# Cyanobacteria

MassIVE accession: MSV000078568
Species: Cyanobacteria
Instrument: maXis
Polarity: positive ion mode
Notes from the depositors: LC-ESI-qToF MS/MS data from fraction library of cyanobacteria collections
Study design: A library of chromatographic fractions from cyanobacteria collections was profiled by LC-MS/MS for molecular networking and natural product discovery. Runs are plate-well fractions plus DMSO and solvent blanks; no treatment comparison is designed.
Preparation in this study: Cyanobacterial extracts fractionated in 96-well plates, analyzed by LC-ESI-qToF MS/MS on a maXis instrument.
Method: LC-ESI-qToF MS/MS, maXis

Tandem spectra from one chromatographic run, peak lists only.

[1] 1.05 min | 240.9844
125.010 8
162.106 7
162.974 100
164.970 7
170.926 8
173.986 7
178.966 11
180.918 7
180.983 34
195.994 7

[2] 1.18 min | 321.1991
162.974 100
163.977 8
166.963 8
180.984 29
240.987 56
248.817 9
249.946 9
258.960 8
259.000 10
319.194 8

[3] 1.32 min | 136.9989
97.994 37
98.991 8
106.999 51
109.011 14
116.005 100
118.005 7
120.050 10
125.011 8
127.007 8
134.976 17

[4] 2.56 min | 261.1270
45.942 10
107.964 8
166.955 9
184.024 10
202.036 10
210.139 10
218.982 9
219.103 8
232.101 9
261.131 100

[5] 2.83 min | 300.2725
140.144 61
162.970 55
221.114 100
223.093 83
235.170 99
240.994 55
257.253 86
263.728 71
264.232 54
269.077 46

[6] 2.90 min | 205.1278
48.047 6
142.977 6
142.998 11
162.974 7
171.027 10
178.120 66
180.981 12
196.130 11
197.046 7
205.131 100

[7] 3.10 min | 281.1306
134.975 37
180.989 32
181.119 54
185.104 34
196.081 33
203.103 100
203.127 34
234.156 38
241.049 35
279.111 64

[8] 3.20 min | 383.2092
203.104 100
204.108 13
205.114 4
205.135 5
221.117 9
222.122 4
305.134 15
305.173 7
358.729 4
381.231 6

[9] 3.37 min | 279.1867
144.998 22
145.017 22
180.983 22
185.105 22
196.050 24
203.105 100
204.109 31
221.112 29
277.138 38
277.176 52

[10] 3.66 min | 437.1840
149.027 87
154.068 77
159.121 84
171.054 74
173.095 79
212.159 79
215.038 92
298.028 100
315.194 79
417.085 79

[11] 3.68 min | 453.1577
123.078 55
172.092 55
211.066 70
221.188 58
229.076 100
247.090 59
297.132 74
315.145 74
331.192 92
342.138 57

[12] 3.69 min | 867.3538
121.064 3
273.119 2
288.902 3
384.797 2
437.193 5
453.166 100
454.169 21
454.294 3
455.170 15
456.169 5

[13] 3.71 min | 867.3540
347.682 2
437.196 6
438.197 3
451.217 3
452.188 3
452.977 3
453.167 100
454.171 25
455.166 15
559.206 3

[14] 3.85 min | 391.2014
149.021 23
151.034 25
175.071 17
179.068 31
191.067 100
245.115 21
247.128 21
287.165 15
303.121 35
389.245 15

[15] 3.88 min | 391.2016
151.034 21
191.068 100
192.069 33
205.082 20
285.110 22
303.122 69
355.182 18
357.203 24
374.217 22
391.207 37

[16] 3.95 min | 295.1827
160.137 82
177.132 65
183.883 49
188.100 45
195.135 100
214.921 46
239.238 57
279.228 60
293.206 48
293.245 58

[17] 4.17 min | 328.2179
111.082 80
195.121 61
203.101 61
207.096 65
214.991 63
229.079 100
242.109 55
265.182 73
278.080 59
285.146 57

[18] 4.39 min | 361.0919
135.126 9
167.070 12
281.171 100
282.174 20
285.121 11
315.192 16
342.210 10
350.178 10
359.215 11
361.096 38

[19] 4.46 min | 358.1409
109.065 22
186.032 72
202.003 22
203.933 20
244.079 29
260.074 46
281.171 100
282.177 21
288.920 35
343.147 22

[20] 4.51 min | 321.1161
139.078 60
163.106 57
201.084 59
238.159 58
253.077 60
273.189 77
276.254 59
301.211 93
319.189 93
319.222 100

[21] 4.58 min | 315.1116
149.056 57
151.148 57
155.087 64
156.137 100
178.074 65
232.126 58
239.167 79
279.232 67
298.248 69
313.181 91

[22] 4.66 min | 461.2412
227.929 31
246.186 31
247.020 31
261.009 30
324.999 31
369.206 46
384.098 29
416.146 40
429.225 100
430.228 66

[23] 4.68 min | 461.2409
155.001 16
183.143 27
261.099 16
338.672 20
343.190 21
359.176 19
403.223 23
419.210 18
429.221 100
430.228 35

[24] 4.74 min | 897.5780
211.064 33
229.074 34
275.117 27
307.156 32
325.168 67
343.177 38
411.204 21
479.266 22
611.382 100
612.385 37

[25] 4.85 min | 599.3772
149.094 6
207.098 18
208.105 6
291.191 11
292.192 7
309.203 91
310.207 100
311.208 24
313.174 28
314.178 8

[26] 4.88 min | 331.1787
188.077 59
206.126 39
207.101 100
217.081 70
229.080 88
246.160 48
247.129 27
287.162 53
313.174 61
325.168 31

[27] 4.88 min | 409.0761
211.063 23
229.075 29
247.085 20
281.171 33
291.189 19
309.204 100
310.207 27
325.170 24
331.184 33
407.315 26

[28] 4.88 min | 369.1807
173.061 10
175.102 11
211.060 19
213.027 10
223.171 10
229.067 12
291.193 100
292.193 19
367.149 10
367.196 13

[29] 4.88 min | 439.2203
99.082 31
157.099 32
181.050 31
193.051 34
211.102 32
229.069 47
269.209 47
307.155 41
343.174 100
405.301 32

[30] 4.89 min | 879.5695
307.158 37
313.176 27
325.167 100
343.178 36
344.183 16
479.268 33
480.267 14
575.362 26
593.370 43
595.376 10

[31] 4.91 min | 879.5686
307.226 65
308.230 22
313.244 38
325.241 61
327.267 19
343.256 74
479.376 47
575.489 25
593.503 100
594.509 30

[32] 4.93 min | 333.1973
204.204 14
207.192 100
208.197 32
229.182 54
246.269 31
287.290 36
313.315 16
315.332 14
331.216 16
331.338 14

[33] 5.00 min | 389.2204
132.019 10
207.099 38
260.138 22
277.144 12
291.189 16
301.134 12
309.203 100
310.206 43
311.213 12
370.188 20

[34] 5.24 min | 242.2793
88.031 78
151.004 61
155.063 60
178.997 64
180.980 60
187.811 69
199.069 67
199.969 100
203.076 81
223.129 61

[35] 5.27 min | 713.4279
314.213 77
333.197 73
337.191 95
355.191 94
373.010 100
427.217 77
459.248 74
521.661 84
584.800 100
671.392 92

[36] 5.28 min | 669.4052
271.169 11
275.697 9
315.195 8
327.195 9
333.203 8
357.144 8
357.210 13
369.108 8
446.041 8
669.414 100

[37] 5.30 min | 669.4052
190.101 80
199.041 80
211.033 88
220.935 80
280.079 87
337.173 100
339.203 98
371.162 78
504.170 78
587.141 82

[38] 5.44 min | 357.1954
159.118 11
190.094 12
191.069 100
192.071 19
195.137 17
213.126 24
230.129 20
231.097 25
337.172 15
339.189 21

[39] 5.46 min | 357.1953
115.112 9
135.117 9
175.033 9
191.068 100
192.072 21
193.075 9
195.138 9
219.098 10
231.098 21
271.127 17

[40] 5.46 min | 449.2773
127.039 84
161.097 84
172.084 86
201.053 84
202.005 91
365.150 84
366.661 93
400.191 87
447.281 86
447.462 100

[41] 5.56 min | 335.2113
135.078 33
165.051 11
175.109 7
205.116 5
206.127 100
207.129 22
223.130 5
234.159 9
317.206 6
333.202 7

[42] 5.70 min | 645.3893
207.100 23
247.129 26
248.131 5
317.209 21
318.215 5
333.194 4
335.219 100
336.222 22
351.182 6
352.188 4

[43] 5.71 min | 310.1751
88.115 64
135.045 59
138.024 49
155.106 54
165.048 100
239.140 52
275.175 57
276.209 84
277.216 57
284.230 52

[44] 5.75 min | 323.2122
207.099 100
208.102 12
221.114 6
229.077 6
241.070 6
247.083 8
264.224 5
265.215 6
305.203 7
321.237 7

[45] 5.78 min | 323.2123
177.128 11
201.175 8
207.099 100
208.100 33
211.062 9
212.153 8
272.169 8
282.248 7
303.217 9
321.239 51

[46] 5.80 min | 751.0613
228.145 9
262.174 10
301.180 9
323.223 21
425.095 8
441.235 8
485.119 9
610.137 10
669.152 23
749.078 100

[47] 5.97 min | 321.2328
129.068 70
141.071 78
147.118 72
161.095 80
179.067 100
185.134 65
187.111 70
193.086 95
303.232 99
319.224 79

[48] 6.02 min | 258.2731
127.147 18
132.086 22
143.042 18
164.885 19
173.020 18
184.034 20
227.944 20
231.109 28
256.259 59
256.299 100

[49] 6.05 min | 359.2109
175.108 15
189.088 16
190.096 53
219.095 16
230.129 24
231.100 100
271.130 27
318.236 15
341.215 37
342.218 15

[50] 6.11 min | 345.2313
149.131 12
156.138 11
178.098 11
217.123 19
240.227 11
249.195 10
258.158 24
307.250 10
343.147 100
343.220 22

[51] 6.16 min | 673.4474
159.035 5
191.068 17
231.100 6
337.233 29
338.234 9
341.206 14
357.171 9
359.217 100
360.218 30
362.232 6

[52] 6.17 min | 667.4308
239.095 46
257.105 81
275.117 53
335.188 57
353.199 100
371.214 48
372.217 20
439.235 30
535.329 39
536.336 17

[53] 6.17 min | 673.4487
179.064 7
191.069 23
215.142 7
235.132 7
245.109 19
337.234 28
338.236 9
359.217 100
360.219 18
361.226 6

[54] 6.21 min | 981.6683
239.093 54
257.105 59
275.118 37
335.188 50
353.199 68
359.220 30
371.209 33
535.332 57
667.446 100
668.443 48

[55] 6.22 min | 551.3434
156.076 47
171.059 47
227.103 59
235.132 47
237.110 81
257.112 47
336.201 50
337.229 57
354.206 100
371.216 50

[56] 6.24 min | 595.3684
279.189 48
279.233 58
280.235 41
309.207 42
319.227 91
335.183 43
353.240 54
509.276 100
510.279 55
577.474 48

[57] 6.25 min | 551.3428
218.075 73
271.162 73
275.110 72
288.139 75
334.215 72
353.199 90
359.223 72
465.244 93
478.131 70
549.325 100

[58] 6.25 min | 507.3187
184.107 71
213.053 61
244.920 58
257.101 66
259.186 68
269.069 67
335.183 88
337.238 68
381.205 58
421.216 100

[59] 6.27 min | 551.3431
111.042 61
169.077 62
200.098 72
235.129 100
297.122 66
361.160 63
425.210 95
435.088 68
507.980 73
513.024 62

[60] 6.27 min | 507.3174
158.103 58
189.089 68
193.089 71
211.059 73
243.123 61
304.105 75
353.198 100
356.159 62
357.080 73
505.275 84

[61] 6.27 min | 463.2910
130.144 44
212.063 60
219.094 98
242.974 66
243.117 44
244.969 100
337.159 44
337.241 74
346.213 47
377.203 46

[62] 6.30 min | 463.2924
134.100 45
143.026 23
188.053 18
208.994 31
219.097 100
242.976 54
244.973 37
246.966 18
371.213 24
461.287 19

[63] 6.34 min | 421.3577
99.078 9
105.073 8
141.125 7
297.239 7
337.231 7
405.368 23
406.378 8
419.106 10
419.186 16
419.276 100

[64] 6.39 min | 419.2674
65.008 36
319.227 56
337.230 88
339.246 58
353.203 39
353.309 39
373.031 35
398.018 38
403.179 51
403.354 100

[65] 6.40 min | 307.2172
149.137 51
161.007 54
172.098 56
172.118 50
173.143 46
203.060 45
263.159 51
305.160 48
305.210 100
305.244 71

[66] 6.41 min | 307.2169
119.080 29
121.102 41
157.105 31
213.091 30
223.100 30
229.083 40
277.976 31
305.157 100
305.215 49
305.250 41

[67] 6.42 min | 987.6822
217.081 22
229.080 34
230.083 11
341.206 40
359.217 100
360.223 20
668.444 10
671.421 9
673.464 59
674.467 26

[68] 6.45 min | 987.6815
217.077 21
229.079 36
341.207 55
359.217 100
360.216 24
508.293 16
668.446 12
669.437 15
673.460 53
674.464 30

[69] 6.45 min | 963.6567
335.188 50
341.207 35
353.199 77
354.211 17
371.212 17
507.298 33
631.422 16
649.434 100
650.450 24
651.437 16

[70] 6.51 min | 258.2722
111.011 75
128.967 100
142.054 97
158.011 75
158.993 74
216.012 75
246.099 85
248.136 82
256.260 78
256.292 77

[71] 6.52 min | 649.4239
207.100 47
235.129 11
335.193 8
337.234 100
338.237 17
339.240 11
353.199 17
355.215 7
371.207 14
632.423 9

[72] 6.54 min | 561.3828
106.073 93
201.125 84
203.108 81
261.161 86
278.155 82
342.154 81
401.260 91
548.190 97
558.415 84
559.236 100

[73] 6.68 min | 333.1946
155.081 7
176.075 5
207.096 10
235.175 6
249.165 7
263.236 8
273.175 6
289.214 18
331.224 100
331.264 9

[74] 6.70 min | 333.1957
117.067 9
171.114 7
203.107 12
206.111 7
229.069 10
259.167 7
289.210 67
290.212 11
314.207 6
331.222 100

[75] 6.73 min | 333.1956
117.069 8
185.126 10
207.100 9
234.146 8
259.167 8
289.214 100
290.216 20
322.197 8
331.222 83
331.262 21

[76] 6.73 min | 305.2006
93.070 62
145.101 59
177.130 68
191.192 73
193.195 85
215.144 59
237.804 59
249.180 100
253.015 69
287.238 59

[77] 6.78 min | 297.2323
107.086 60
137.098 100
153.130 57
208.015 62
214.925 59
233.228 58
257.118 60
261.222 82
279.230 88
295.225 59

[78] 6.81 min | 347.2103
191.067 60
218.128 85
220.140 69
221.117 45
221.141 39
250.113 42
259.126 100
261.140 76
329.207 51
345.234 72

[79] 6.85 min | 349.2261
191.067 100
192.073 14
218.126 8
221.112 9
259.133 14
260.174 8
261.150 8
305.208 7
329.252 12
347.217 11

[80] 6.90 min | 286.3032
111.116 23
123.116 32
133.098 22
135.116 33
206.198 22
217.194 58
218.196 33
235.206 61
252.205 30
284.331 100

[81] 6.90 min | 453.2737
109.063 7
123.078 7
179.145 10
180.152 9
221.189 100
221.225 6
222.195 23
307.223 6
319.226 11
320.226 8

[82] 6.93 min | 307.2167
93.080 8
123.076 7
149.134 7
213.082 7
229.195 9
248.133 7
276.236 7
289.209 8
305.162 9
305.209 100

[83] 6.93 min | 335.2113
161.103 38
161.131 84
165.050 43
175.110 38
207.097 100
212.064 44
226.954 38
228.085 43
333.130 38
333.205 64

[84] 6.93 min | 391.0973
151.114 53
187.163 58
189.150 66
237.816 54
239.227 53
255.124 54
263.149 53
323.219 100
323.706 64
345.201 84

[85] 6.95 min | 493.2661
199.065 29
254.081 21
341.210 99
342.210 45
357.195 27
359.213 21
393.185 23
452.322 21
475.266 100
476.267 31

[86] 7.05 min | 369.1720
110.069 42
164.015 50
191.181 45
223.180 47
287.312 43
308.878 42
309.171 50
327.195 46
333.201 100
334.201 55

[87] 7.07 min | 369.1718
123.010 41
149.105 48
165.172 47
189.170 41
195.103 42
274.318 46
283.165 43
311.223 43
333.201 100
337.247 81

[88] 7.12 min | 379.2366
105.067 16
145.101 16
199.072 16
215.137 18
226.956 17
251.199 21
276.202 15
309.169 15
376.315 100
377.324 66

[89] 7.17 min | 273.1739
195.196 35
204.096 36
211.204 31
220.182 38
230.219 100
231.218 33
253.195 33
268.036 37
271.209 33
271.316 85

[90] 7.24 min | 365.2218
109.101 27
139.035 26
149.094 100
167.107 25
222.162 64
251.197 35
252.205 34
263.160 65
289.250 29
347.257 25

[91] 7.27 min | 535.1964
379.190 11
415.167 70
416.167 21
417.162 12
475.185 100
476.189 21
477.183 30
478.188 17
532.387 24
533.326 8

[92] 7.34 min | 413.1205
135.016 26
149.966 26
159.116 26
243.103 30
273.184 58
286.237 25
312.815 26
322.318 26
333.202 100
334.207 39

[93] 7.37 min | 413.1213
215.184 11
251.201 23
271.086 10
273.183 23
311.223 35
312.230 10
333.204 100
334.206 22
337.242 10
371.163 10

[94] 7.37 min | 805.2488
135.078 5
311.221 10
331.223 5
333.206 14
334.200 6
413.130 91
414.130 23
415.129 100
416.130 24
447.311 5

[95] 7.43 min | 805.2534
191.177 3
251.201 8
252.199 3
311.220 7
333.204 13
334.204 5
413.130 99
414.133 21
415.127 100
416.131 18

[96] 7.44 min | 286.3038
76.919 58
107.088 61
130.844 57
154.132 50
172.115 55
195.108 60
235.205 52
271.228 54
284.301 55
284.336 100

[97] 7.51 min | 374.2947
164.086 36
205.083 100
206.091 30
216.144 22
223.092 22
246.114 26
273.179 25
291.190 22
308.151 23
355.224 36

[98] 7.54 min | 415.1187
239.165 9
251.206 9
285.359 9
303.179 9
311.220 9
317.183 9
333.204 9
413.127 100
413.265 11
413.305 16

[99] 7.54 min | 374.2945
204.109 19
205.082 100
206.088 26
269.199 29
273.181 40
285.148 26
355.223 22
356.227 26
367.321 23
372.345 18

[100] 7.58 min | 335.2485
118.081 59
209.115 72
236.161 74
265.144 63
291.200 66
312.062 62
315.238 61
333.210 100
333.238 89
333.343 74
